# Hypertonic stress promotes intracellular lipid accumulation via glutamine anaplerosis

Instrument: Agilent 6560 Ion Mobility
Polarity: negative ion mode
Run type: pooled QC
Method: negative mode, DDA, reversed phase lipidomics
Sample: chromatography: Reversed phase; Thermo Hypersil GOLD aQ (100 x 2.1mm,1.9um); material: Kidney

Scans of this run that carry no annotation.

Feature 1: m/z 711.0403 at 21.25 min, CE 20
# Tall [>50%]
173.0000, 236.9948, 410.9976, 510.9731, 526.9972, 546.9692, 575.1130, 590.9878, 690.9895, 691.0598

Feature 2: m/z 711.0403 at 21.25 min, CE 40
# Tall [>50%]
125.0568, 168.9912, 280.9856, 295.1773, 328.9786, 374.9853, 381.0092, 390.9908, 421.9985, 496.9912

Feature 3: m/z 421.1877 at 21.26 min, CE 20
# Medium [15-50%]
154.9889
# Tall [>50%]
108.9915, 116.9914, 150.9986, 241.9806, 302.9807, 316.9817, 340.9814, 363.0312, 394.0082

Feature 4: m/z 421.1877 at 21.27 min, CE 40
# Medium [15-50%]
137.0134, 141.0017, 190.9862, 192.9863, 212.9947, 260.9835, 275.9843
# Tall [>50%]
228.9912, 229.0061, 264.9895

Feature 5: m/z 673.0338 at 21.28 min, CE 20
# Tall [>50%]
108.9917, 112.9860, 119.0045, 124.9768, 229.0065, 231.0872, 252.9882, 311.0150, 368.9737, 528.9944

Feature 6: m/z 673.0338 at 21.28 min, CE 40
# Tall [>50%]
144.9919, 221.0002, 290.9809, 378.9774, 397.0009, 424.9786, 429.0113, 442.0106, 448.9845, 553.4752

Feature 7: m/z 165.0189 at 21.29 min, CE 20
# Short [<15%]
101.0859, 115.0408, 117.0859, 144.1349, 157.0334
# Tall [>50%]
115.0015

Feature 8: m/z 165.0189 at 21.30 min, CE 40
# Medium [15-50%]
101.8528, 115.1146, 124.0707, 124.1404, 130.0466, 161.9907, 163.0944
# Tall [>50%]
103.9761, 117.0776, 118.8825

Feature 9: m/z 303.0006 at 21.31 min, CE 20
# Medium [15-50%]
187.0018, 216.9879, 226.9894
# Tall [>50%]
129.0467, 170.9867, 195.0025, 214.9744, 215.0102, 222.9968, 299.7716

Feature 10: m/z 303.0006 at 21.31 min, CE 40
# Short [<15%]
110.0546, 167.1104, 195.9522, 220.2308, 229.8738, 259.0352
# Medium [15-50%]
218.7474
# Tall [>50%]
121.0101, 186.7906, 234.9778

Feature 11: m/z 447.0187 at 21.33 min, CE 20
# Tall [>50%]
143.0687, 206.9875, 215.0158, 255.2787, 279.1617, 282.9984, 326.9969, 328.9772, 334.9943, 353.0644

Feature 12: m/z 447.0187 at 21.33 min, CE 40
# Medium [15-50%]
214.9907, 229.0116, 241.9961, 279.0015
# Tall [>50%]
168.9938, 190.9898, 202.0602, 234.9977, 261.0131, 288.9824

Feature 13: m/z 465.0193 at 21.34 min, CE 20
# Medium [15-50%]
180.9908, 244.9846, 261.0105, 287.0102, 301.0230, 309.0016, 320.9974, 341.0330, 361.0121
# Tall [>50%]
280.9812

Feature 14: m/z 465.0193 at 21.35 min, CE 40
# Medium [15-50%]
168.9865, 178.9898, 190.9911, 200.9442, 258.9838, 356.9781
# Tall [>50%]
214.9916, 296.9972, 321.0020, 366.0075

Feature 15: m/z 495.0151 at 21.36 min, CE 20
# Medium [15-50%]
326.9686, 388.9769
# Tall [>50%]
109.0277, 130.9892, 138.0700, 267.0200, 308.9782, 372.9892, 414.9983, 433.9780

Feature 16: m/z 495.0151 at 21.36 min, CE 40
# Medium [15-50%]
312.0094
# Tall [>50%]
121.0653, 170.9846, 172.9841, 228.0166, 240.9863, 242.9869, 267.0027, 278.9978, 294.9975

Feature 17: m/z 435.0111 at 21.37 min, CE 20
# Tall [>50%]
113.0595, 137.0581, 153.0006, 205.0519, 273.0125, 290.9844, 327.0024, 354.9911, 366.9814, 374.9882

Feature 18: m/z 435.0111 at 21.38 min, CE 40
# Medium [15-50%]
137.0957, 193.0235, 248.9980, 290.9869, 327.0063, 366.9761
# Tall [>50%]
121.0658, 175.0166, 197.0006, 197.0193

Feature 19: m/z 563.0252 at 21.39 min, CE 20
# Tall [>50%]
112.9861, 197.0054, 242.9851, 284.9920, 297.0021, 321.9698, 377.0085, 398.9960, 530.0412, 535.0740

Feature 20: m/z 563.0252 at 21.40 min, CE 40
# Tall [>50%]
109.0668, 205.0098, 215.0557, 220.9902, 228.9899, 313.0032, 352.9734, 358.0480, 377.0185, 409.9861

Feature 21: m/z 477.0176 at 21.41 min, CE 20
# Medium [15-50%]
264.0083, 303.0429, 315.0012, 396.9661, 431.0129
# Tall [>50%]
270.9800, 278.1036, 300.9937, 301.0178, 332.9974

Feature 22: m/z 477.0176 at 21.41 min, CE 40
# Tall [>50%]
116.9958, 159.0226, 162.9977, 223.0012, 240.9866, 279.0037, 326.9872, 352.9774, 375.9934, 385.9738

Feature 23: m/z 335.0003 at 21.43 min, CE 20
# Medium [15-50%]
124.9997, 188.9972, 190.9921, 211.0005, 255.0048, 266.9862
# Tall [>50%]
140.9970, 206.9842, 235.0001, 315.0103

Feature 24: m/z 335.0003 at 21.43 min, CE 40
# Short [<15%]
191.0724, 262.7584, 322.1932, 323.3925
# Medium [15-50%]
159.0176, 226.9951
# Tall [>50%]
106.9942, 116.9918, 154.9936, 216.9897

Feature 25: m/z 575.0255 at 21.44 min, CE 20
# Tall [>50%]
113.0598, 127.0385, 140.0317, 169.0853, 250.0063, 329.1643, 361.0051, 393.0420, 434.9689, 451.0048

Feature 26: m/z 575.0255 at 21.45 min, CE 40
# Tall [>50%]
231.0057, 242.9819, 265.0071, 274.9945, 283.0354, 287.0106, 318.9944, 374.1028, 388.9927, 411.0055

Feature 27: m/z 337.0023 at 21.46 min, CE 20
# Medium [15-50%]
104.9987
# Tall [>50%]
204.9765, 226.7684, 228.9959, 232.9848, 238.9933, 248.9723, 257.0021, 316.9846, 318.9804

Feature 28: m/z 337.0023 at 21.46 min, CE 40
# Medium [15-50%]
145.0003, 145.9941, 170.9796, 190.9915
# Tall [>50%]
152.9940, 161.0242, 216.9823, 233.9879, 266.9785, 286.8734

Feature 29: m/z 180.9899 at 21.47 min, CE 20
# Short [<15%]
108.9489, 115.9929, 133.0453, 139.0466, 155.9852, 161.1202, 175.0142, 177.0101
# Tall [>50%]
108.9912, 132.9893

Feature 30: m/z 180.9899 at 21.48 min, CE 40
# Short [<15%]
106.0711, 120.1483, 125.9209, 130.8676, 162.1001, 169.9369, 175.0635
# Medium [15-50%]
145.0295, 177.7954
# Tall [>50%]
149.8291

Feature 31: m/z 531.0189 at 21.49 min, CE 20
# Tall [>50%]
187.0030, 200.9993, 217.1134, 245.0067, 245.0406, 322.9850, 346.9942, 387.0148, 427.3103, 444.9940

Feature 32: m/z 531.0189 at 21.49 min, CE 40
# Tall [>50%]
110.0363, 163.9887, 188.9926, 195.9921, 228.9862, 250.9873, 256.9753, 276.9908, 302.9751, 346.9853

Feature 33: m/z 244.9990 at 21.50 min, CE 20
# Short [<15%]
158.8357, 224.8050, 235.9813
# Medium [15-50%]
185.0012, 216.9887
# Tall [>50%]
111.0045, 156.9885, 164.9977, 187.0990, 235.9251

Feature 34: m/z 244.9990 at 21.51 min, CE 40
# Tall [>50%]
129.0140, 130.8250, 137.0979, 148.0887, 150.1442, 168.0467, 171.9859, 172.8122, 181.9941, 200.1206

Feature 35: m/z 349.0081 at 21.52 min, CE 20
# Medium [15-50%]
225.0196, 229.0110, 272.9944, 276.0651, 288.9728
# Tall [>50%]
170.9855, 224.9933, 234.9575, 268.9794, 329.0262

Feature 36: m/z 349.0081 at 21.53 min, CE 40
# Short [<15%]
155.1440
# Medium [15-50%]
104.9943, 178.0014, 251.9237, 323.2622
# Tall [>50%]
116.9972, 129.0109, 186.1604, 197.0008, 198.0184

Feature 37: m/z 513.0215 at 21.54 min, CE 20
# Medium [15-50%]
302.9912
# Tall [>50%]
181.0269, 270.0227, 328.9787, 349.0112, 350.9835, 368.9864, 392.9795, 399.3064, 452.9778

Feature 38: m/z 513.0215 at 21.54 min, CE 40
# Tall [>50%]
116.0993, 182.9807, 190.9931, 194.9867, 241.0075, 288.9813, 290.9886, 302.9871, 324.9920, 351.0106

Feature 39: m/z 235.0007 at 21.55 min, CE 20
# Short [<15%]
104.0541, 131.1114, 173.8925, 193.0816, 194.9468, 197.1854, 200.2190, 222.8337
# Medium [15-50%]
139.0021
# Tall [>50%]
116.9965

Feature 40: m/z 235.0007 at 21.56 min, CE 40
# Tall [>50%]
101.1313, 137.1387, 157.8929, 161.9951, 166.9085, 174.1952, 180.0388, 209.1821, 213.9558, 226.0265

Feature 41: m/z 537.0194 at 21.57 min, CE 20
# Medium [15-50%]
101.0231, 199.0627, 392.9986, 420.9830, 490.3833
# Tall [>50%]
214.9858, 317.0101, 352.9821, 359.0314, 372.9826

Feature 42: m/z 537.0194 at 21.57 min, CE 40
# Tall [>50%]
101.9902, 176.9940, 187.9958, 213.0128, 298.9922, 330.9784, 352.9365, 352.9771, 353.9839, 497.0345

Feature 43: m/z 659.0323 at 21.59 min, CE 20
# Tall [>50%]
180.9894, 244.9807, 278.9844, 347.0113, 358.9909, 362.4257, 415.0073, 462.0045, 494.9957, 619.0025

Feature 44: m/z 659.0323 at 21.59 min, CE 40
# Tall [>50%]
276.0204, 302.9879, 366.9807, 371.0051, 380.9769, 388.9742, 411.9715, 435.0013, 476.9927, 534.9915

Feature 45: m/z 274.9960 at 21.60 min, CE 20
# Short [<15%]
119.9815, 135.9035, 234.0146, 264.8421
# Medium [15-50%]
141.0861, 168.9898, 182.9863, 188.9930
# Tall [>50%]
173.0561, 226.9959

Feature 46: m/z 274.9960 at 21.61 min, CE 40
# Short [<15%]
101.0859, 189.8632, 226.7536, 232.0406, 253.9350
# Medium [15-50%]
140.9955, 179.0085
# Tall [>50%]
116.9963, 120.9922, 178.9927

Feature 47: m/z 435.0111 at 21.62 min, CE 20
# Medium [15-50%]
242.9813, 244.9739, 416.9574
# Tall [>50%]
221.0240, 258.9909, 266.9876, 288.9930, 303.9927, 314.9800, 395.0013

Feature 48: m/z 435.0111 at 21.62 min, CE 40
# Tall [>50%]
140.9944, 141.0140, 161.0022, 178.9923, 226.9917, 228.9856, 259.0027, 266.9758, 306.9773, 387.8942

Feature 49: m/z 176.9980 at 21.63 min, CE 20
# Medium [15-50%]
102.8623, 112.1019, 119.9007, 120.9311, 138.9108, 171.9449, 174.8060
# Tall [>50%]
140.9265, 141.8856, 146.8882

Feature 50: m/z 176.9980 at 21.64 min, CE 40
# Medium [15-50%]
129.0021, 147.8314, 150.0855, 151.9559
# Tall [>50%]
109.0150, 110.1339, 119.8665, 123.1392, 129.9991, 140.9306

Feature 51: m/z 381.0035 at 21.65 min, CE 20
# Medium [15-50%]
152.9963, 190.9909
# Tall [>50%]
112.9846, 198.9991, 214.0137, 257.0027, 280.9810, 337.3114, 340.9752, 349.2039

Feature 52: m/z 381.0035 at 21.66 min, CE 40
# Short [<15%]
284.6866, 309.2946
# Medium [15-50%]
128.9962, 185.0244, 194.9888, 204.9904, 235.9883, 237.0138
# Tall [>50%]
228.9897, 252.9864

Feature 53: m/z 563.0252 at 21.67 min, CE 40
# Tall [>50%]
108.9883, 109.0641, 187.0375, 214.9966, 226.9949, 272.9979, 295.9849, 314.9874, 338.9949, 390.9774

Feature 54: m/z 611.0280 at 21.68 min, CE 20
# Tall [>50%]
100.9322, 176.9952, 195.0195, 220.9792, 339.0378, 366.9720, 368.9814, 406.9862, 447.0107, 449.0087

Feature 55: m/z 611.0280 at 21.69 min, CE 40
# Tall [>50%]
116.9947, 231.0402, 317.0419, 354.9785, 366.9811, 386.9823, 426.9741, 465.9781, 504.7300, 596.5958

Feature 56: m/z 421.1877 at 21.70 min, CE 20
# Medium [15-50%]
127.0394, 171.0062, 352.9575
# Tall [>50%]
109.0645, 266.9892, 273.0029, 335.0186, 336.9880, 381.9830, 401.0172

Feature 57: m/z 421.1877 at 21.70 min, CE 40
# Medium [15-50%]
110.9848, 290.9877
# Tall [>50%]
116.9935, 161.0368, 161.9967, 214.0030, 216.9852, 228.9861, 290.0651, 326.0146

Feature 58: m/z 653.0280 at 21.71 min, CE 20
# Tall [>50%]
128.0805, 250.9923, 332.9913, 368.0194, 444.9885, 469.0124, 493.0337, 527.0445, 597.1512, 653.0226

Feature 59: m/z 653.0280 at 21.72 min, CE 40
# Tall [>50%]
178.9949, 182.9830, 280.9842, 282.9826, 327.9673, 360.9885, 363.0084, 401.9899, 450.9955, 451.0202

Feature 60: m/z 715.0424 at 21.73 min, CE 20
# Tall [>50%]
129.0537, 159.9760, 242.9832, 253.2197, 266.0081, 381.3372, 470.9774, 521.0333, 608.9747, 695.0101

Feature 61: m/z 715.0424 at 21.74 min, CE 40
# Tall [>50%]
100.9319, 178.9910, 210.9973, 282.9998, 292.9838, 377.0018, 400.9819, 428.9947, 460.9938, 469.0095

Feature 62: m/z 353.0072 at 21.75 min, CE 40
# Medium [15-50%]
116.9916, 140.9966, 228.9947, 255.0097, 277.9929
# Tall [>50%]
108.9917, 123.0043, 125.0406, 194.9872, 276.0078

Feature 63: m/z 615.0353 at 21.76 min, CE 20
# Tall [>50%]
141.0185, 144.9910, 220.9695, 304.0138, 421.0157, 426.9990, 451.0133, 491.0107, 575.0291, 595.0618

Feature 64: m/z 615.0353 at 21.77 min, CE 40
# Tall [>50%]
194.9916, 267.0036, 302.9888, 321.9855, 340.9827, 356.9959, 402.9725, 403.0101, 410.9929, 451.0172

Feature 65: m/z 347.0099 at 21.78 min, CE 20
# Medium [15-50%]
190.9877, 246.9906, 267.0091, 297.1368
# Tall [>50%]
166.1469, 213.0038, 224.9991, 242.0033, 243.0233, 306.9933

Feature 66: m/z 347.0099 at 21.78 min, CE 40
# Short [<15%]
176.9927, 237.1525
# Medium [15-50%]
172.9985, 185.0562
# Tall [>50%]
111.0061, 116.9921, 120.9907, 154.9902, 162.9989, 186.9973

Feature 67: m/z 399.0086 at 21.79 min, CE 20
# Medium [15-50%]
215.0116, 260.9884, 267.0023, 271.0020, 304.9764
# Tall [>50%]
115.0712, 153.0924, 206.9911, 230.9845, 243.1381

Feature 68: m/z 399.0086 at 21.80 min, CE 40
# Medium [15-50%]
116.9936
# Tall [>50%]
143.0024, 178.9926, 197.9836, 202.9861, 230.9786, 234.9945, 244.9854, 255.0043, 275.0067

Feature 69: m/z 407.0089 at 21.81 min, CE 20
# Medium [15-50%]
112.9843, 271.9854, 307.1541
# Tall [>50%]
162.9976, 190.9882, 238.9969, 255.0077, 266.9840, 346.9936, 392.1739

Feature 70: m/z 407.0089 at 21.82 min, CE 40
# Medium [15-50%]
252.9909
# Tall [>50%]
116.9955, 156.9875, 169.1529, 183.0108, 197.0016, 214.9899, 215.0072, 248.9949, 282.9709

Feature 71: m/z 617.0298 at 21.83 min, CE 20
# Tall [>50%]
173.0460, 217.0291, 244.0217, 258.9801, 292.9880, 364.9978, 375.0021, 413.0083, 529.0150, 537.0583

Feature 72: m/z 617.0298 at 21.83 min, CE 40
# Tall [>50%]
113.0620, 324.0065, 346.9889, 363.0009, 378.9760, 403.0303, 406.0722, 442.9773, 472.9796, 524.0924

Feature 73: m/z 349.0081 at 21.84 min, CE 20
# Medium [15-50%]
197.0055
# Tall [>50%]
160.9972, 173.9945, 180.9921, 182.0043, 200.0816, 240.9971, 247.9983, 288.9923, 321.1857

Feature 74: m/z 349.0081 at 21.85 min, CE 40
# Medium [15-50%]
154.9946, 178.9893, 232.0892, 252.9830
# Tall [>50%]
104.9947, 108.9881, 110.9874, 167.0072, 206.9831, 288.9861

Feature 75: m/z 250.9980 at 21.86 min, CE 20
# Short [<15%]
140.8194, 144.1892, 165.8902, 186.0596, 196.7804, 198.2169, 219.1384
# Medium [15-50%]
116.9974
# Tall [>50%]
140.9936, 182.9877

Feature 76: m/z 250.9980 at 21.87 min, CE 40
# Short [<15%]
142.0098, 170.0899, 190.9378, 193.9474, 218.8407, 236.0293, 244.2529
# Medium [15-50%]
148.8606
# Tall [>50%]
109.9967, 140.9958

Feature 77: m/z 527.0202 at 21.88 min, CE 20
# Tall [>50%]
101.9304, 152.9954, 160.9824, 193.0443, 272.0241, 286.9732, 320.9933, 393.0081, 406.9878, 426.9915

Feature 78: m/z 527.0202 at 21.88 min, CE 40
# Medium [15-50%]
206.9857, 275.0111, 296.9778, 306.9775
# Tall [>50%]
143.0106, 264.9822, 266.9900, 355.9996, 366.9991, 427.0239

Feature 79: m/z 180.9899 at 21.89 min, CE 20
# Short [<15%]
111.9667, 113.8906, 115.1270, 117.8387, 120.9652, 124.0359, 125.0097, 165.8768, 178.0524
# Tall [>50%]
120.9432

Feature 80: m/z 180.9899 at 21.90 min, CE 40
# Medium [15-50%]
102.0143, 106.8604, 115.0251, 117.1377, 149.0641
# Tall [>50%]
112.8874, 120.9614, 129.1206, 165.7917, 171.0616

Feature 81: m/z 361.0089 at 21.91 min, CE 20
# Medium [15-50%]
221.0015, 257.0002, 259.9848, 340.9952
# Tall [>50%]
112.9847, 161.0021, 171.0038, 255.0724, 291.0121, 292.9888

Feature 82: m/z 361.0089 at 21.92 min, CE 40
# Short [<15%]
112.8726, 197.0000, 202.0533, 202.9686, 290.7252
# Medium [15-50%]
102.9978, 178.9901, 186.9705
# Tall [>50%]
140.9965, 188.9928

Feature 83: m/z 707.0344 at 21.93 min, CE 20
# Tall [>50%]
137.0957, 350.0157, 426.9442, 483.0068, 497.0061, 587.2944, 603.0844, 606.9930, 649.6070, 687.0347

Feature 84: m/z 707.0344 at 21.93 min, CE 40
# Tall [>50%]
174.9814, 186.9998, 281.0043, 299.0082, 336.0089, 337.0249, 370.9930, 384.9771, 392.0144, 451.2834

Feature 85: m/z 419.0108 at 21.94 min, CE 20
# Tall [>50%]
113.0614, 231.0038, 232.9984, 248.9810, 260.9948, 267.0019, 271.9833, 318.9808, 336.0170, 338.9843

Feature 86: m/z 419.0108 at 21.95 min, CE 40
# Tall [>50%]
128.9909, 152.0148, 191.0103, 214.9905, 222.9944, 223.0160, 234.9992, 240.9851, 252.9857, 254.9866

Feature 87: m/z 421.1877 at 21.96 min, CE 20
# Tall [>50%]
111.0760, 180.9878, 188.9988, 220.9897, 228.9848, 251.0713, 291.0455, 340.9973, 360.9568, 377.0059

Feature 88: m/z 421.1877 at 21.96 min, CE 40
# Short [<15%]
116.0303
# Medium [15-50%]
221.0022, 266.9858, 293.9921, 344.6701
# Tall [>50%]
117.9982, 216.9895, 243.9940, 245.0013, 265.9783

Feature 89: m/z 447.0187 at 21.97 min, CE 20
# Tall [>50%]
111.0811, 198.9824, 200.9916, 239.0090, 283.0010, 306.0130, 328.1435, 349.0042, 363.0204, 397.2215

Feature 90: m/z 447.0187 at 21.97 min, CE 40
# Tall [>50%]
116.9949, 125.0969, 154.9898, 171.9877, 202.9913, 208.0973, 234.9998, 262.9904, 266.9796, 290.9856

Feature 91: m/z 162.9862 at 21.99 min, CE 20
# Medium [15-50%]
102.1302, 110.9456, 119.1026, 132.8930, 145.9605, 146.0571, 147.1896, 155.8289, 158.8029
# Tall [>50%]
141.1205

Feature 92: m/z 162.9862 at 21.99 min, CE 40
# Short [<15%]
119.0306, 126.1434, 144.9960, 150.0420
# Tall [>50%]
113.0835

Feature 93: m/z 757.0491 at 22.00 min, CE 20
# Tall [>50%]
142.9948, 158.9743, 206.9723, 359.9901, 536.9707, 552.9991, 571.0318, 627.2780, 651.0456, 710.0190

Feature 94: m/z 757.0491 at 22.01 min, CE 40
# Tall [>50%]
143.0690, 198.9966, 251.0233, 276.9451, 288.9925, 354.9709, 444.9987, 478.9755, 549.0026, 633.0659

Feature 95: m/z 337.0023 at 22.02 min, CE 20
# Medium [15-50%]
123.0809, 210.9958, 213.0072, 316.9978
# Tall [>50%]
118.9943, 228.9851, 232.9833, 252.9896, 270.9832, 283.9961

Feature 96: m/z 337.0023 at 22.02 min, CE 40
# Short [<15%]
117.0204, 134.8399, 284.9917
# Medium [15-50%]
154.9919, 190.9911, 195.0432, 252.9824
# Tall [>50%]
111.0236, 116.9961, 172.9987

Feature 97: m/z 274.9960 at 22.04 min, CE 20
# Short [<15%]
102.8729, 171.8309, 188.7993, 195.2181
# Medium [15-50%]
116.9983, 206.9853
# Tall [>50%]
142.9911, 181.0103, 187.0000, 214.9939

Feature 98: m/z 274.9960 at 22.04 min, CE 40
# Short [<15%]
122.8839, 126.0888, 133.1696, 136.0578, 140.9595, 209.2173, 269.3136, 271.1711
# Medium [15-50%]
199.9584
# Tall [>50%]
247.0043

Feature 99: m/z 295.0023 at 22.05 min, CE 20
# Short [<15%]
123.0079, 214.9945, 255.8058
# Medium [15-50%]
178.9933, 202.9987, 235.0431
# Tall [>50%]
152.9966, 187.0286, 234.9785, 254.9860

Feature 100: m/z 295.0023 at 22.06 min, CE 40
# Short [<15%]
114.0503, 134.0618, 147.0251, 190.9961, 215.1729, 281.2303
# Medium [15-50%]
205.1323
# Tall [>50%]
111.0032, 148.0479, 210.9977
